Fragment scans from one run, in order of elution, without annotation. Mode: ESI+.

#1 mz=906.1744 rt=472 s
159.1481 : 7 | 204.1534 : 8 | 226.9537 : 7 | 235.1866 : 8 | 337.2715 : 17 | 351.1418 : 7 |
374.2520 : 100 | 374.7570 : 65 | 375.2656 : 12 | 375.7542 : 13 | 377.2734 : 10 | 394.7737 : 8 |
455.3118 : 8 | 461.2082 : 9 | 506.2446 : 10 | 527.8209 : 9 | 551.1711 : 6 | 551.2515 : 7 |
551.3955 : 40 | 551.8943 : 37 | 552.2337 : 6 | 552.3880 : 21 | 553.2179 : 8 | 553.2923 : 9 |
553.3929 : 9 | 555.1783 : 6 | 613.1366 : 6 | 807.5355 : 7

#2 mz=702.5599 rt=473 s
133.0895 : 2 | 219.1600 : 1 | 346.2715 : 4 | 347.2102 : 2 | 348.2848 : 100 | 349.2868 : 30 |
350.2921 : 4 | 377.1882 : 1 | 377.2651 : 45 | 378.2673 : 12 | 379.2768 : 2

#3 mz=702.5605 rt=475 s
105.0896 : 2 | 133.0891 : 6 | 145.0925 : 3 | 149.1345 : 3 | 162.1202 : 2 | 165.0547 : 2 |
177.1075 : 3 | 192.0757 : 2 | 197.0808 : 3 | 199.0960 : 3 | 205.1460 : 2 | 213.1051 : 2 |
221.1892 : 2 | 279.2364 : 3 | 345.2319 : 2 | 346.2682 : 2 | 347.1981 : 2 | 347.2230 : 4 |
348.2032 : 3 | 348.2328 : 2 | 348.2863 : 100 | 349.2906 : 24 | 377.2201 : 3 | 377.2634 : 44 |
378.2181 : 2 | 378.2648 : 12 | 379.3019 : 2 | 389.2614 : 2

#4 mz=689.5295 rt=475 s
89.0632 : 1 | 123.0456 : 1 | 126.1033 : 1 | 129.0706 : 1 | 151.0773 : 1 | 166.0969 : 1 |
179.1162 : 1 | 189.0093 : 1 | 225.0449 : 1 | 332.2222 : 1 | 333.2382 : 5 | 334.2407 : 3 |
335.1602 : 3 | 335.2550 : 34 | 336.2584 : 7 | 337.1525 : 2 | 337.2702 : 1 | 375.1867 : 1 |
375.2563 : 1 | 376.1916 : 1 | 376.2719 : 1 | 377.1649 : 2 | 377.2646 : 100 | 378.2705 : 19 |
379.2731 : 4 | 409.2016 : 1 | 473.3200 : 1 | 546.3580 : 1

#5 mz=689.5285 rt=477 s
133.0938 : 3 | 149.1378 : 2 | 177.1177 : 2 | 191.1325 : 2 | 263.1610 : 2 | 268.1360 : 2 |
279.0810 : 3 | 315.2293 : 2 | 318.1935 : 2 | 323.1999 : 5 | 331.2244 : 3 | 332.2255 : 3 |
333.1490 : 6 | 333.2430 : 4 | 335.1664 : 7 | 335.1908 : 6 | 335.2531 : 28 | 336.1916 : 3 |
336.2549 : 5 | 337.1359 : 2 | 363.2574 : 3 | 365.2163 : 3 | 367.2175 : 2 | 377.2650 : 100 |
378.2652 : 19 | 379.2697 : 3 | 409.2162 : 4 | 411.1955 : 3

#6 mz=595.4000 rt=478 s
121.0639 : 2 | 121.1133 : 2 | 139.0438 : 2 | 147.0391 : 2 | 147.1109 : 2 | 169.0589 : 2 |
183.1221 : 3 | 197.0786 : 2 | 223.0877 : 2 | 235.1730 : 2 | 265.1536 : 2 | 309.1326 : 2 |
317.1786 : 85 | 318.1834 : 16 | 319.1885 : 2 | 319.2503 : 2 | 320.1979 : 3 | 335.0112 : 2 |
335.1878 : 100 | 336.1929 : 11 | 337.1953 : 5 | 337.2629 : 3 | 353.1954 : 6 | 358.2060 : 7 |
435.2819 : 2 | 462.2668 : 3 | 593.3540 : 2 | 593.4419 : 2

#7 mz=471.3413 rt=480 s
95.0939 : 3 | 99.0128 : 3 | 111.0488 : 4 | 130.9989 : 4 | 135.0030 : 3 | 139.0757 : 4 |
155.0128 : 5 | 172.0523 : 3 | 181.0835 : 3 | 189.1613 : 3 | 193.1262 : 3 | 214.1305 : 3 |
246.0803 : 3 | 273.1430 : 3 | 286.1807 : 3 | 321.2773 : 37 | 322.2793 : 11 | 471.3410 : 100

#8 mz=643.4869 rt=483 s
87.0435 : 2 | 109.1089 : 2 | 133.0898 : 2 | 150.9826 : 2 | 177.9950 : 2 | 207.0720 : 2 |
235.1762 : 2 | 239.1263 : 2 | 251.1438 : 2 | 253.1216 : 2 | 263.2386 : 2 | 269.0419 : 2 |
307.2207 : 2 | 318.2387 : 2 | 331.2246 : 100 | 332.2284 : 17 | 333.2333 : 6 | 333.2770 : 2 |
335.2571 : 34 | 381.1798 : 2 | 388.1999 : 2 | 419.2592 : 2 | 506.2654 : 2 | 508.3415 : 2 |
557.3924 : 2 | 560.2682 : 2 | 641.4089 : 2 | 641.4620 : 2

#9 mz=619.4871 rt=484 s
109.1028 : 6 | 115.1109 : 6 | 117.0936 : 4 | 123.0448 : 5 | 148.0082 : 6 | 151.1468 : 4 |
161.1197 : 5 | 196.1016 : 5 | 199.0876 : 5 | 201.1626 : 6 | 209.0906 : 4 | 307.1174 : 5 |
307.2225 : 100 | 308.2299 : 18 | 311.2182 : 23 | 312.2766 : 7 | 331.2218 : 24 | 332.2307 : 18 |
333.2227 : 10 | 333.2773 : 6 | 335.2509 : 28 | 336.2545 : 8 | 337.2049 : 9 | 436.1566 : 6 |
455.9771 : 5 | 478.0053 : 7 | 520.2720 : 7 | 540.0063 : 9

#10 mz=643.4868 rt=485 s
135.0907 : 3 | 164.9216 : 2 | 173.1075 : 2 | 182.0545 : 2 | 191.0911 : 2 | 206.1387 : 2 |
211.0932 : 2 | 265.2520 : 3 | 290.8999 : 2 | 297.1425 : 2 | 318.1821 : 2 | 330.9151 : 2 |
331.2237 : 100 | 332.2264 : 29 | 333.2289 : 6 | 333.2709 : 2 | 334.1790 : 2 | 334.2396 : 3 |
335.2526 : 14 | 336.2644 : 3 | 371.9272 : 2 | 377.2527 : 2 | 415.0292 : 2 | 465.3690 : 2 |
496.3221 : 2 | 526.2505 : 2 | 543.2555 : 3 | 551.8133 : 2

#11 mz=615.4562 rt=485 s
97.0663 : 4 | 143.1195 : 4 | 148.0102 : 5 | 181.1420 : 4 | 182.1197 : 5 | 187.1546 : 5 |
191.1326 : 5 | 197.0902 : 9 | 227.1218 : 4 | 229.1595 : 4 | 307.1545 : 4 | 307.2251 : 18 |
308.2194 : 5 | 309.2306 : 5 | 329.1700 : 4 | 331.2248 : 100 | 332.2251 : 20 | 335.2619 : 4 |
339.2509 : 4 | 351.1888 : 5 | 359.2127 : 4 | 395.2567 : 6 | 409.2677 : 4 | 422.8512 : 4 |
462.2712 : 7 | 463.0077 : 4 | 502.2549 : 4 | 520.2657 : 5

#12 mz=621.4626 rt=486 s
120.0807 : 23 | 134.9992 : 25 | 141.0933 : 22 | 191.1104 : 25 | 263.1575 : 22 | 265.1729 : 23 |
307.2278 : 56 | 308.2249 : 44 | 310.9990 : 24 | 311.2345 : 35 | 333.2445 : 32 | 335.2495 : 100 |
336.2557 : 22 | 337.2268 : 46 | 393.9858 : 20 | 414.9692 : 24 | 477.9848 : 39 | 482.4320 : 20 |
503.2604 : 21 | 509.2719 : 27 | 510.2437 : 22 | 518.2473 : 21 | 525.2545 : 26 | 540.0125 : 49 |
541.0075 : 26 | 558.0210 : 38 | 619.4490 : 28 | 621.4575 : 20

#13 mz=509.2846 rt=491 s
147.1099 : 4 | 153.1328 : 4 | 158.9648 : 3 | 177.0850 : 3 | 183.0245 : 3 | 189.0058 : 3 |
194.9973 : 3 | 197.0762 : 4 | 198.9908 : 6 | 223.0401 : 3 | 267.0645 : 4 | 274.0846 : 3 |
284.8430 : 4 | 395.2505 : 4 | 509.2828 : 100

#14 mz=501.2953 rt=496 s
106.0557 : 5 | 115.0656 : 6 | 121.0641 : 6 | 121.1071 : 7 | 126.0628 : 7 | 127.0809 : 7 |
137.0652 : 8 | 181.0893 : 6 | 209.0799 : 5 | 231.0432 : 6 | 265.1135 : 6 | 269.1409 : 5 |
321.2095 : 6 | 339.2175 : 11 | 340.2214 : 6 | 499.2858 : 9 | 499.3298 : 8 | 499.3830 : 7 |
501.2970 : 100

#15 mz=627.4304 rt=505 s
109.0684 : 5 | 123.0402 : 6 | 125.0954 : 3 | 137.1344 : 4 | 147.1216 : 6 | 151.1201 : 4 |
163.0753 : 4 | 173.1274 : 4 | 181.0803 : 4 | 191.1240 : 3 | 195.0585 : 4 | 209.1172 : 4 |
211.0895 : 3 | 221.1266 : 3 | 223.1500 : 5 | 231.1751 : 3 | 304.2285 : 3 | 318.2154 : 3 |
325.1596 : 4 | 325.2098 : 100 | 326.2125 : 14 | 327.2118 : 7 | 331.1053 : 4 | 337.1999 : 4 |
343.2208 : 7 | 347.2038 : 3 | 455.1738 : 3 | 624.0431 : 6

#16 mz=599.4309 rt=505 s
123.0503 : 4 | 165.1265 : 3 | 167.0655 : 4 | 170.1167 : 3 | 173.0827 : 3 | 175.1545 : 3 |
179.1234 : 4 | 196.0686 : 3 | 209.0778 : 5 | 210.1385 : 3 | 224.0033 : 3 | 253.1353 : 3 |
269.2132 : 3 | 270.1334 : 4 | 297.2348 : 3 | 317.1811 : 6 | 319.1961 : 11 | 320.2023 : 4 |
325.2065 : 5 | 337.2034 : 100 | 338.2058 : 27 | 339.2116 : 5 | 355.2183 : 24 | 356.2233 : 4 |
361.1900 : 4 | 462.3329 : 3 | 464.2807 : 3 | 465.3375 : 4

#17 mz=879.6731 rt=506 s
115.0795 : 8 | 129.0964 : 5 | 133.0889 : 8 | 145.1286 : 7 | 147.1067 : 8 | 169.0882 : 5 |
177.0627 : 4 | 177.1165 : 13 | 191.1293 : 7 | 205.1437 : 7 | 213.1121 : 8 | 217.0928 : 5 |
233.2020 : 5 | 244.1700 : 4 | 281.1299 : 5 | 297.1786 : 4 | 319.1612 : 12 | 319.1877 : 14 |
337.2041 : 100 | 338.2067 : 26 | 339.2042 : 7 | 355.2123 : 20 | 356.2219 : 9 | 479.2632 : 5 |
524.3450 : 7 | 599.4312 : 6 | 877.5330 : 6 | 877.5888 : 4

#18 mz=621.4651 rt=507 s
95.0858 : 4 | 115.0803 : 4 | 117.0937 : 5 | 123.0441 : 4 | 143.9824 : 4 | 180.1077 : 4 |
231.2089 : 4 | 235.1546 : 4 | 269.9351 : 4 | 307.2184 : 16 | 309.1270 : 5 | 311.2142 : 4 |
337.1959 : 7 | 337.2327 : 50 | 337.2638 : 14 | 338.2370 : 11 | 338.2813 : 5 | 349.1154 : 5 |
393.9699 : 5 | 415.9653 : 5 | 451.2805 : 4 | 477.9860 : 4 | 521.2545 : 4 | 540.0144 : 20 |
558.0099 : 4 | 619.3943 : 6 | 619.4398 : 9 | 621.4655 : 100

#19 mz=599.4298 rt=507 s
123.0449 : 5 | 127.0770 : 5 | 131.1049 : 5 | 139.1142 : 7 | 153.1261 : 7 | 154.0516 : 5 |
167.1075 : 6 | 194.1219 : 5 | 195.1043 : 5 | 209.0714 : 6 | 235.2023 : 6 | 237.2166 : 5 |
260.0974 : 5 | 279.2292 : 6 | 281.1034 : 5 | 283.1114 : 6 | 285.1342 : 5 | 295.1567 : 6 |
297.2289 : 6 | 297.2773 : 6 | 298.2560 : 6 | 313.1506 : 5 | 319.1901 : 17 | 337.2020 : 100 |
338.2072 : 28 | 355.2212 : 15 | 356.2112 : 5 | 360.2261 : 5

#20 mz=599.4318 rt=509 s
93.0752 : 6 | 95.0890 : 8 | 105.0756 : 7 | 109.1019 : 11 | 113.1000 : 7 | 121.0668 : 8 |
123.1225 : 6 | 135.0125 : 10 | 161.1302 : 8 | 177.0983 : 6 | 191.1175 : 7 | 199.1118 : 7 |
217.1943 : 18 | 241.0913 : 6 | 244.1491 : 7 | 261.2191 : 13 | 279.2270 : 17 | 280.2307 : 9 |
289.1017 : 7 | 301.0712 : 6 | 319.1957 : 20 | 320.1984 : 9 | 325.2043 : 12 | 326.2159 : 7 |
337.2028 : 100 | 338.2071 : 17 | 355.2072 : 9 | 464.3063 : 6

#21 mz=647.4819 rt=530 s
86.1011 : 3 | 129.0961 : 4 | 131.1070 : 3 | 134.0940 : 3 | 147.1044 : 4 | 176.1289 : 3 |
177.0787 : 4 | 178.1208 : 4 | 191.1312 : 4 | 193.0882 : 4 | 207.1660 : 3 | 233.1552 : 4 |
237.1107 : 3 | 249.1520 : 4 | 283.1204 : 3 | 333.2402 : 22 | 337.2331 : 100 | 338.2392 : 17 |
339.2213 : 4 | 366.2270 : 4 | 367.2393 : 7 | 368.2550 : 5 | 493.3058 : 3 | 526.2548 : 3 |
543.3234 : 4 | 645.4260 : 7 | 645.4781 : 9 | 647.4799 : 27

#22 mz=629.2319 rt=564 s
131.0914 : 4 | 147.1047 : 5 | 190.0352 : 5 | 299.1058 : 6 | 299.1429 : 5 | 305.0171 : 4 |
330.9896 : 5 | 331.0999 : 100 | 332.1027 : 25 | 343.0589 : 7 | 343.1051 : 29 | 344.1071 : 11 |
361.2288 : 4 | 627.4407 : 5

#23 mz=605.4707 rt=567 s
105.0395 : 5 | 165.1275 : 6 | 175.0340 : 5 | 175.1530 : 7 | 207.0987 : 5 | 261.1479 : 8 |
283.1838 : 5 | 295.2089 : 5 | 302.8693 : 6 | 307.2224 : 51 | 308.2283 : 7 | 309.1236 : 9 |
321.1227 : 4 | 321.2053 : 6 | 321.2418 : 11 | 322.2496 : 13 | 331.9770 : 5 | 374.9166 : 6 |
389.2643 : 8 | 447.2836 : 4 | 474.8176 : 5 | 505.3399 : 5 | 603.3818 : 5 | 605.4771 : 100

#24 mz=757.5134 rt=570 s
89.0637 : 19 | 103.0777 : 14 | 117.0958 : 20 | 129.0970 : 18 | 133.0909 : 71 | 147.1038 : 52 |
161.1219 : 16 | 177.1150 : 61 | 180.1058 : 16 | 186.1277 : 33 | 187.1153 : 24 | 191.1313 : 74 |
193.1344 : 22 | 199.0962 : 26 | 205.1413 : 21 | 213.1094 : 30 | 227.1268 : 20 | 235.1537 : 23 |
237.1559 : 18 | 245.1626 : 16 | 266.1784 : 20 | 297.1935 : 16 | 302.2053 : 19 | 309.1898 : 14 |
387.2451 : 15 | 438.2579 : 16 | 505.3045 : 18 | 757.5217 : 100

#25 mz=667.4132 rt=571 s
115.1176 : 8 | 123.0473 : 8 | 133.0909 : 9 | 157.1292 : 9 | 158.9653 : 6 | 159.1029 : 6 |
182.1044 : 8 | 200.0918 : 6 | 207.1342 : 7 | 213.1043 : 12 | 217.1772 : 7 | 224.1331 : 6 |
296.1561 : 6 | 311.2911 : 20 | 344.2001 : 9 | 381.1617 : 6 | 417.2490 : 6 | 421.8096 : 10 |
433.2752 : 7 | 447.2831 : 11 | 493.6831 : 6 | 498.3157 : 6 | 599.4253 : 100 | 600.4357 : 33 |
601.4291 : 12 | 621.4012 : 21 | 622.4252 : 7 | 649.4108 : 6

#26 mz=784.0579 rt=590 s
89.0673 : 34 | 129.0921 : 37 | 133.0906 : 66 | 147.1053 : 100 | 159.1371 : 62 | 177.1143 : 79 |
178.1100 : 27 | 179.1160 : 67 | 186.1263 : 32 | 191.1270 : 25 | 192.1306 : 30 | 205.1438 : 74 |
213.1111 : 44 | 219.1551 : 33 | 227.1252 : 41 | 227.8053 : 29 | 232.9050 : 29 | 233.1817 : 37 |
235.1575 : 30 | 248.8188 : 28 | 251.1762 : 25 | 257.1430 : 24 | 310.3859 : 28 | 389.2471 : 38 |
447.2939 : 26 | 563.3614 : 42 | 647.2521 : 33 | 737.5078 : 42

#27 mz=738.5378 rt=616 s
133.0896 : 9 | 147.1032 : 11 | 157.1221 : 9 | 159.1393 : 9 | 169.0893 : 15 | 173.0862 : 8 |
177.1158 : 14 | 186.1190 : 15 | 191.1258 : 17 | 197.1140 : 8 | 199.0976 : 11 | 205.1410 : 8 |
213.1089 : 9 | 226.9534 : 14 | 233.1460 : 7 | 253.1068 : 12 | 268.1010 : 9 | 270.9799 : 12 |
287.8494 : 7 | 291.1616 : 7 | 361.2274 : 7 | 362.9251 : 8 | 401.0854 : 7 | 406.9463 : 8 |
695.4623 : 10 | 711.4612 : 9 | 736.4957 : 7 | 738.5436 : 100

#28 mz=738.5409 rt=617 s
99.0865 : 11 | 115.0788 : 8 | 135.0074 : 8 | 137.0558 : 9 | 158.1046 : 8 | 177.1105 : 17 |
189.1521 : 8 | 191.0528 : 10 | 191.1287 : 9 | 199.0874 : 7 | 213.1122 : 20 | 219.1325 : 8 |
226.9508 : 15 | 233.1728 : 10 | 299.1750 : 8 | 301.1571 : 12 | 307.1529 : 7 | 352.2159 : 7 |
389.2531 : 8 | 390.2524 : 9 | 403.2408 : 8 | 439.2699 : 7 | 443.3284 : 8 | 447.2961 : 8 |
462.2701 : 8 | 469.3211 : 17 | 470.3315 : 7 | 738.5510 : 100

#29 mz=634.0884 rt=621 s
115.0755 : 6 | 123.0456 : 7 | 158.9705 : 5 | 189.0493 : 5 | 193.0870 : 8 | 219.1426 : 5 |
226.9509 : 100 | 227.9568 : 7 | 229.1684 : 6 | 294.9377 : 9 | 325.2154 : 5 | 331.0773 : 5 |
362.9276 : 36 | 363.9272 : 5 | 430.9018 : 11 | 431.9359 : 4 | 449.9316 : 5 | 451.2161 : 6 |
537.3495 : 7 | 559.1278 : 5 | 568.8054 : 5 | 630.5197 : 6 | 631.4388 : 5

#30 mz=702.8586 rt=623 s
90.9826 : 6 | 133.0878 : 7 | 135.0038 : 6 | 157.1239 : 6 | 158.9663 : 15 | 159.1401 : 8 |
176.0653 : 4 | 189.1509 : 5 | 202.9871 : 4 | 213.1073 : 8 | 226.9513 : 100 | 246.1550 : 5 |
264.1308 : 5 | 294.9421 : 5 | 343.1233 : 5 | 357.1505 : 4 | 362.9219 : 23 | 390.2547 : 5 |
430.9142 : 10 | 447.2843 : 7 | 467.3283 : 6 | 497.8473 : 4 | 545.3573 : 6 | 563.3775 : 8 |
564.3954 : 5 | 668.9424 : 4 | 679.4611 : 4 | 680.4671 : 4

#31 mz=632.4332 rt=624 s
135.0046 : 11 | 143.0936 : 5 | 147.1107 : 5 | 158.1211 : 4 | 158.9654 : 4 | 186.1246 : 11 |
226.9510 : 100 | 273.1848 : 6 | 291.1897 : 4 | 295.1454 : 4 | 343.1693 : 5 | 362.8743 : 5 |
362.9241 : 21 | 388.2519 : 5 | 411.2658 : 5 | 417.2682 : 5 | 430.9134 : 8 | 463.2016 : 6 |
468.7637 : 5 | 538.7670 : 4 | 629.4783 : 5

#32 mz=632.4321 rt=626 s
133.0929 : 11 | 190.9895 : 5 | 195.1331 : 6 | 198.9622 : 6 | 209.1177 : 5 | 212.1003 : 5 |
213.1138 : 5 | 216.9197 : 6 | 226.9502 : 100 | 231.1429 : 6 | 249.1292 : 6 | 293.0920 : 5 |
294.9291 : 10 | 295.1461 : 6 | 315.1781 : 6 | 323.9385 : 6 | 362.9223 : 27 | 381.2434 : 5 |
389.2576 : 6 | 409.2719 : 7 | 418.3815 : 7 | 427.1756 : 5 | 430.9224 : 15 | 432.4114 : 5 |
531.4503 : 8 | 563.8624 : 6 | 629.5076 : 10

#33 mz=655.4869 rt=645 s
109.0639 : 7 | 115.9446 : 8 | 123.0390 : 7 | 135.0070 : 12 | 176.0655 : 8 | 178.0817 : 7 |
178.9940 : 7 | 179.0676 : 9 | 185.0187 : 7 | 205.0408 : 7 | 209.0840 : 13 | 211.0951 : 7 |
216.9227 : 10 | 226.9526 : 17 | 237.1153 : 11 | 263.1219 : 9 | 277.1431 : 6 | 280.9956 : 6 |
293.0732 : 6 | 313.2007 : 10 | 319.2223 : 45 | 320.2261 : 10 | 337.2677 : 8 | 351.7245 : 6 |
375.2057 : 6 | 375.2452 : 17 | 653.7698 : 8 | 655.4848 : 100

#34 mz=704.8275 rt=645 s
115.0806 : 18 | 117.0967 : 9 | 157.1043 : 6 | 157.1237 : 10 | 159.1377 : 6 | 175.1301 : 11 |
177.1137 : 8 | 215.1472 : 9 | 226.9518 : 100 | 233.1754 : 7 | 294.9356 : 13 | 298.9693 : 11 |
313.2023 : 15 | 342.2339 : 9 | 362.9241 : 68 | 363.1861 : 7 | 379.2333 : 8 | 430.9105 : 56 |
438.2857 : 6 | 445.2267 : 6 | 447.2914 : 14 | 505.3356 : 16 | 563.3880 : 12 | 566.8920 : 8 |
621.4044 : 7 | 679.4545 : 12 | 684.1096 : 6 | 702.4905 : 7

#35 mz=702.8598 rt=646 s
99.0835 : 8 | 158.9685 : 8 | 186.1288 : 22 | 197.1198 : 7 | 215.1475 : 10 | 216.9185 : 8 |
226.9089 : 7 | 226.9518 : 100 | 227.9554 : 11 | 233.1761 : 15 | 270.9771 : 8 | 286.8718 : 7 |
294.9370 : 26 | 311.1498 : 7 | 313.1986 : 8 | 351.2329 : 10 | 362.9247 : 96 | 379.2336 : 7 |
430.9137 : 79 | 431.9129 : 24 | 447.2873 : 23 | 448.2946 : 8 | 563.3723 : 11 | 621.4185 : 7 |
635.4604 : 35 | 636.4641 : 14 | 679.4510 : 15 | 700.6342 : 7

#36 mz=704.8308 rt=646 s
99.0837 : 15 | 117.0973 : 10 | 133.0862 : 10 | 175.1321 : 10 | 186.1219 : 8 | 206.1364 : 11 |
215.1451 : 9 | 226.9523 : 100 | 230.9769 : 9 | 270.9760 : 13 | 273.1785 : 10 | 294.9285 : 15 |
298.0193 : 9 | 298.9703 : 9 | 339.1728 : 9 | 360.2440 : 7 | 362.9207 : 97 | 363.9277 : 10 |
380.2368 : 16 | 390.2395 : 8 | 409.2682 : 11 | 430.9103 : 87 | 498.8968 : 15 | 506.3324 : 10 |
621.4132 : 21 | 635.4581 : 21 | 636.4576 : 14 | 702.6406 : 8

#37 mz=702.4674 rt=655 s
98.0756 : 7 | 158.9646 : 7 | 159.1369 : 13 | 186.1232 : 9 | 197.1155 : 10 | 205.1449 : 9 |
226.9506 : 100 | 233.1721 : 13 | 235.1492 : 11 | 253.1046 : 7 | 281.1265 : 8 | 287.0239 : 7 |
290.1906 : 7 | 291.2184 : 7 | 294.9417 : 14 | 302.2045 : 7 | 309.2238 : 11 | 362.9285 : 81 |
430.2753 : 7 | 430.9123 : 75 | 438.2861 : 9 | 447.2948 : 13 | 497.3547 : 10 | 498.8820 : 9 |
505.3257 : 7 | 583.3922 : 10 | 601.4742 : 8 | 700.5135 : 9

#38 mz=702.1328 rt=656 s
117.0977 : 5 | 135.0096 : 7 | 155.0949 : 5 | 157.1206 : 6 | 175.1310 : 4 | 186.1263 : 8 |
215.1472 : 5 | 226.9536 : 100 | 227.1231 : 4 | 233.1684 : 5 | 235.1538 : 5 | 243.8338 : 5 |
273.2019 : 6 | 294.9385 : 11 | 331.2102 : 5 | 362.9254 : 48 | 363.9335 : 6 | 369.6898 : 5 |
409.2684 : 5 | 409.7730 : 5 | 430.9183 : 34 | 438.2934 : 4 | 498.9067 : 8 | 506.3358 : 5 |
563.3616 : 5 | 621.4288 : 5 | 699.4840 : 6 | 700.6067 : 5

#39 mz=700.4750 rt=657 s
90.9837 : 8 | 123.0450 : 11 | 177.1202 : 7 | 180.1106 : 6 | 186.1315 : 7 | 194.1218 : 13 |
201.0508 : 6 | 205.1492 : 12 | 209.0800 : 8 | 213.1091 : 6 | 215.1435 : 7 | 226.9508 : 100 |
233.1770 : 8 | 271.1237 : 7 | 294.9402 : 47 | 313.1955 : 7 | 362.9268 : 59 | 368.9996 : 7 |
430.9122 : 82 | 468.2959 : 7 | 497.2203 : 16 | 498.9006 : 19 | 505.3395 : 8 | 566.8967 : 10 |
568.8435 : 7 | 584.8762 : 7 | 627.5582 : 7 | 698.4702 : 8

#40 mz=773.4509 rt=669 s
132.9938 : 3 | 145.1225 : 4 | 158.9648 : 5 | 159.1377 : 6 | 163.0700 : 3 | 169.0863 : 4 |
175.0349 : 8 | 177.1185 : 4 | 181.0784 : 4 | 191.1357 : 4 | 220.1576 : 4 | 226.9507 : 100 |
228.9836 : 4 | 230.9718 : 5 | 294.9396 : 11 | 297.0035 : 3 | 298.0211 : 4 | 335.2052 : 4 |
362.9240 : 26 | 364.9919 : 4 | 388.8434 : 4 | 430.9000 : 5 | 430.9250 : 8 | 637.4769 : 32 |
638.4736 : 24 | 639.4734 : 4 | 658.4123 : 4 | 700.9656 : 4

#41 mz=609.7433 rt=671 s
137.0626 : 18 | 139.1109 : 14 | 158.9649 : 16 | 200.9501 : 75 | 226.9534 : 74 | 233.2251 : 16 |
237.1096 : 24 | 269.9928 : 16 | 270.9726 : 100 | 272.9807 : 14 | 279.2295 : 15 | 295.1939 : 16 |
313.1893 : 14 | 321.1773 : 15 | 331.2094 : 14 | 336.9230 : 30 | 337.9667 : 14 | 338.9468 : 15 |
339.1653 : 16 | 365.1917 : 19 | 389.2272 : 17 | 404.9159 : 15 | 406.9390 : 13 | 447.2762 : 14 |
496.3379 : 13 | 496.8269 : 19 | 505.3242 : 18 | 563.3853 : 15

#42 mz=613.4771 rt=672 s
135.0022 : 11 | 197.1143 : 5 | 202.9883 : 5 | 205.0473 : 7 | 226.9531 : 8 | 245.1316 : 3 |
270.9723 : 11 | 271.9825 : 4 | 273.1322 : 4 | 283.2241 : 4 | 283.2571 : 10 | 284.2690 : 5 |
301.0729 : 4 | 323.1421 : 4 | 333.2099 : 3 | 475.1265 : 4 | 523.3054 : 4 | 611.4860 : 4 |
613.4760 : 100

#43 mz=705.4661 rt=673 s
157.1242 : 2 | 176.0215 : 1 | 209.1495 : 1 | 226.9525 : 13 | 233.1746 : 2 | 235.0881 : 1 |
247.8279 : 2 | 264.1760 : 1 | 283.1245 : 2 | 294.9398 : 3 | 309.1342 : 2 | 355.0622 : 1 |
362.9273 : 6 | 363.9267 : 2 | 380.2308 : 1 | 400.1443 : 1 | 407.1982 : 1 | 415.1870 : 2 |
430.9104 : 6 | 461.1913 : 1 | 499.3645 : 2 | 500.9022 : 2 | 524.8456 : 2 | 637.4771 : 100 |
638.4797 : 37 | 639.4879 : 9 | 663.4543 : 3 | 703.4055 : 2

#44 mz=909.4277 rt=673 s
90.9808 : 1 | 143.1113 : 2 | 158.9668 : 14 | 217.1761 : 2 | 226.9510 : 100 | 227.9506 : 3 |
237.1115 : 1 | 247.0504 : 1 | 265.1938 : 2 | 294.9406 : 10 | 295.1535 : 3 | 298.0254 : 2 |
298.9720 : 2 | 305.2480 : 2 | 306.2020 : 2 | 321.1045 : 2 | 348.2561 : 1 | 362.9298 : 3 |
373.1255 : 2 | 430.9182 : 6 | 445.0668 : 1 | 465.1465 : 2 | 518.9805 : 1 | 568.9041 : 2 |
615.4948 : 1 | 637.4833 : 8 | 638.4663 : 2 | 705.5652 : 1

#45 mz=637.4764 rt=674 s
90.9835 : 12 | 145.0309 : 8 | 158.9666 : 12 | 161.0196 : 7 | 179.0780 : 5 | 197.0850 : 5 |
219.0963 : 6 | 226.9529 : 100 | 237.1189 : 9 | 250.1449 : 5 | 255.2262 : 5 | 267.1194 : 5 |
283.2646 : 20 | 284.2648 : 7 | 295.1487 : 7 | 301.2253 : 6 | 311.2934 : 10 | 335.2602 : 12 |
336.2575 : 8 | 337.2763 : 16 | 338.2692 : 7 | 358.2504 : 6 | 359.2633 : 6 | 360.2556 : 6 |
362.9219 : 6 | 367.1729 : 6 | 492.1782 : 5 | 637.4813 : 97

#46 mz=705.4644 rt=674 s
90.9831 : 2 | 115.0812 : 2 | 158.9695 : 2 | 175.0403 : 2 | 176.0618 : 2 | 226.9535 : 17 |
295.1472 : 2 | 297.0009 : 2 | 301.2045 : 2 | 302.2084 : 2 | 303.2341 : 4 | 312.1927 : 2 |
315.1896 : 2 | 337.2715 : 2 | 351.1948 : 2 | 357.2319 : 3 | 359.2528 : 2 | 360.2702 : 2 |
447.2957 : 4 | 466.8076 : 2 | 551.3143 : 2 | 563.3936 : 2 | 583.9037 : 2 | 637.4786 : 100 |
638.4839 : 42 | 639.4833 : 15 | 640.4903 : 3 | 663.4396 : 2

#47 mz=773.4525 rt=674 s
87.0493 : 2 | 133.0845 : 4 | 158.9700 : 4 | 159.1308 : 2 | 173.1196 : 2 | 181.0157 : 2 |
183.0598 : 2 | 189.0452 : 2 | 221.1594 : 2 | 226.9517 : 20 | 227.9492 : 2 | 237.1130 : 2 |
253.0995 : 3 | 301.2167 : 2 | 303.2258 : 2 | 305.1986 : 2 | 312.1955 : 2 | 315.0814 : 2 |
337.2714 : 2 | 357.2276 : 3 | 362.9260 : 3 | 363.1412 : 2 | 637.4777 : 100 | 638.4844 : 42 |
639.4890 : 12 | 708.4733 : 2 | 738.5277 : 2 | 771.6436 : 2

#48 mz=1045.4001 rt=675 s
158.9677 : 7 | 191.0673 : 3 | 226.9517 : 100 | 227.9645 : 3 | 267.1228 : 3 | 267.9819 : 3 |
294.9364 : 26 | 298.9657 : 4 | 362.9270 : 55 | 363.9276 : 8 | 364.9187 : 3 | 381.1671 : 4 |
383.1713 : 3 | 430.9132 : 23 | 431.9013 : 5 | 575.2801 : 2 | 884.7143 : 3

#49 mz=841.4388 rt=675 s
90.9813 : 10 | 133.0902 : 2 | 158.9667 : 59 | 159.1372 : 3 | 159.9678 : 2 | 162.9944 : 2 |
165.0975 : 2 | 186.1230 : 2 | 197.1225 : 2 | 208.1333 : 2 | 222.1577 : 2 | 226.9529 : 100 |
227.9565 : 4 | 239.1287 : 2 | 249.1685 : 3 | 253.1468 : 2 | 294.9423 : 3 | 315.1820 : 2 |
361.1494 : 2 | 362.9196 : 4 | 382.2405 : 2 | 430.9188 : 10 | 481.8322 : 2 | 491.0616 : 2 |
526.8459 : 2 | 637.4763 : 5 | 638.4865 : 2 | 639.4825 : 2

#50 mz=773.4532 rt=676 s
117.0931 : 3 | 158.9639 : 4 | 175.0286 : 3 | 191.1268 : 4 | 200.9599 : 3 | 202.0033 : 2 |
213.0234 : 2 | 213.1103 : 6 | 226.9525 : 31 | 255.1192 : 3 | 257.1405 : 5 | 259.1882 : 3 |
294.9369 : 2 | 301.2223 : 4 | 323.1476 : 3 | 343.2985 : 3 | 362.9316 : 8 | 366.9414 : 4 |
430.9111 : 7 | 431.9131 : 3 | 438.7705 : 3 | 453.1519 : 3 | 498.9072 : 3 | 637.4792 : 100 |
638.4138 : 2 | 638.4800 : 34 | 639.4828 : 9 | 666.4663 : 2

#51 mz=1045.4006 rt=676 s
145.0271 : 5 | 158.9680 : 9 | 195.1002 : 7 | 226.9514 : 100 | 285.1266 : 5 | 294.9435 : 20 |
298.9608 : 5 | 359.1442 : 6 | 362.9267 : 52 | 430.9149 : 31 | 535.0993 : 5 | 559.5074 : 6 |
628.8583 : 5 | 741.0728 : 5 | 773.9083 : 5 | 818.4723 : 5 | 934.0453 : 5 | 979.6659 : 5

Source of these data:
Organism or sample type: Mus musculus
Mass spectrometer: maXis 4G
Sample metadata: extract: methanol-water (7:3); treatment: vehicle; time: time point 3; material: feces
Data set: Bile acids gavage experiment
Repository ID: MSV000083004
